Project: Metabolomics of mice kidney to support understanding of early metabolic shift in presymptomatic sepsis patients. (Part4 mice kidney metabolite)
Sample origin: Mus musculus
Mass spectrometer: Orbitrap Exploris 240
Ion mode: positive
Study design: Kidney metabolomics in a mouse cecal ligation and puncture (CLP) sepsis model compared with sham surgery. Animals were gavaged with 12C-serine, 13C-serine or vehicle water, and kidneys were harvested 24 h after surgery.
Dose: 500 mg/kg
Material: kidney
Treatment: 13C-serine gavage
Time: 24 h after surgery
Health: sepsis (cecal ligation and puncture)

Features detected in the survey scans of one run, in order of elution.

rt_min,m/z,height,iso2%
8.79,444.362,1.1e6,-
8.79,474.354,4.4e5,-
8.79,130.086,1.7e5,-
8.80,93.853,1.1e6,-
8.80,581.233,9.3e5,-
8.80,413.321,9.0e5,-
8.80,412.336,8.0e5,-
8.80,513.245,6.8e5,-
8.80,107.588,5.4e5,-
8.80,394.303,4.8e5,-
8.80,497.272,4.7e5,-
8.80,427.328,4.4e5,-
8.80,499.265,3.6e5,-
8.80,509.389,3.5e5,-
8.80,428.333,3.3e5,-
8.80,635.151,2.4e5,-
8.80,88.968,2.4e5,-
8.80,336.931,2.4e5,-
8.80,123.092,2.3e5,-
8.80,269.211,1.9e5,-
8.80,177.993,1.8e5,-
8.81,93.628,1.3e6,-
8.81,213.149,9.7e5,-
8.81,868.656,7.4e5,-
8.81,824.626,7.2e5,-
8.81,316.321,5.9e5,-
8.81,878.547,5.2e5,-
8.81,94.292,5.0e5,-
8.81,901.534,4.8e5,-
8.81,457.358,4.5e5,-
8.81,646.436,4.2e5,-
8.81,839.640,3.7e5,-
8.81,846.612,3.6e5,-
8.81,210.668,2.9e5,-
8.81,187.126,2.4e5,-
8.81,91.736,2.4e5,-
8.81,684.889,2.2e5,-
8.81,173.117,1.7e5,-
8.82,203.086,8.7e5,-
8.82,657.428,7.6e5,-
8.82,869.662,7.5e5,-
8.82,613.169,6.1e5,-
8.82,267.172,5.7e5,-
8.82,503.290,4.0e5,-
8.82,603.214,2.5e5,-
8.82,192.972,2.1e5,-
8.82,308.900,2.0e5,-
8.82,172.153,1.5e5,-
8.82,84.081,1.5e5,-
8.83,778.597,1.0e6,-
8.83,349.259,7.4e5,-
8.83,128.071,1.4e5,-
8.84,257.211,1.1e6,-
8.84,366.285,7.7e5,-
8.84,248.258,5.4e5,-
8.84,310.201,3.0e5,-
8.84,167.091,2.1e5,-
8.85,310.311,1.3e6,-
8.85,335.126,1.3e6,-
8.85,387.214,5.4e5,-
8.85,239.070,3.0e5,-
8.85,664.457,2.1e5,-
8.85,344.186,2.1e5,-
8.85,211.169,1.5e5,-
8.86,265.216,5.9e5,-
8.86,351.099,2.7e5,-
8.86,115.039,2.0e5,-
8.86,256.264,1.9e5,-
8.86,683.294,1.6e5,-
8.88,301.141,1.3e6,-
8.88,195.102,5.8e5,-
8.88,223.097,4.4e5,-
8.88,419.316,2.0e5,-
8.88,177.091,1.8e5,-
8.88,227.201,1.5e5,-
8.89,269.248,5.3e5,-
8.89,332.292,3.5e5,-
8.90,309.119,2.5e5,-
8.90,553.408,2.1e5,-
8.90,222.112,1.9e5,-
8.90,115.039,1.5e5,-
8.91,251.128,1.9e5,-
8.91,445.277,1.9e5,-
8.91,374.327,1.9e5,-
8.91,288.225,1.7e5,-
8.91,250.178,1.5e5,-
8.92,383.204,8.9e5,-
8.92,129.055,6.5e5,-
8.92,281.173,3.8e5,-
8.92,381.298,3.7e5,-
8.92,203.128,3.6e5,-
8.92,378.249,3.0e5,-
8.92,143.070,2.5e5,-
8.92,111.044,2.1e5,-
8.93,167.055,9.3e5,-
8.93,371.101,8.0e5,-
8.93,298.082,6.6e5,-
8.93,299.062,4.9e5,-
8.93,299.079,4.3e5,-
8.93,411.094,4.1e5,-
